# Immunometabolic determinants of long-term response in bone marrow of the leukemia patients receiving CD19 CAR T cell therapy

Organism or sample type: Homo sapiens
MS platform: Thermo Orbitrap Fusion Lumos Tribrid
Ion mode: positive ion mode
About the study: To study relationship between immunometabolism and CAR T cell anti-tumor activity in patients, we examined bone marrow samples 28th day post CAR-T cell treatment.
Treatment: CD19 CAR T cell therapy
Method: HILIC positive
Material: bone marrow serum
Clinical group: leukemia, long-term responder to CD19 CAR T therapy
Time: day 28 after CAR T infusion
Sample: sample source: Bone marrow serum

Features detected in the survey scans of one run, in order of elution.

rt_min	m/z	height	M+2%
8.95	99.0553	1.7e5	-
8.96	126.1364	1.4e6	-
8.96	359.0495	8.7e5	45
8.96	381.0314	6.6e5	34
8.96	394.9971	2.4e5	-
8.96	169.0582	1.8e5	-
8.96	241.0489	1.8e5	-
8.97	83.0603	1.5e6	-
8.97	93.0447	4.6e5	-
8.97	172.1079	2.1e5	-
8.97	110.0746	1.8e5	-
8.98	162.0760	1.3e6	-
8.98	158.1286	6.2e5	-
8.98	139.9878	6.0e5	-
8.98	418.1932	4.6e5	-
8.98	440.1750	4.3e5	-
8.98	204.1473	3.9e5	-
8.98	225.1323	3.4e5	-
8.98	144.0655	3.2e5	-
8.98	260.0741	2.6e5	-
8.98	369.0756	2.5e5	-
8.98	288.0289	2.5e5	-
8.98	276.0106	2.1e5	-
8.99	178.0587	1.7e6	-
8.99	156.0801	4.1e5	-
8.99	192.0744	2.6e5	-
8.99	202.0003	1.6e5	-
9.00	200.0406	9.3e5	-
9.00	268.9984	1.9e5	-
9.01	186.9953	3.7e5	-
9.01	180.9784	2.7e5	-
9.01	295.9950	2.3e5	-
9.01	280.9542	2.1e5	-
9.01	389.0479	2.1e5	-
9.02	219.0976	1.3e6	-
9.02	140.0018	1.2e6	-
9.02	176.0666	1.0e6	-
9.02	125.1073	7.3e5	-
9.02	293.9997	5.4e5	-
9.02	241.0795	3.3e5	-
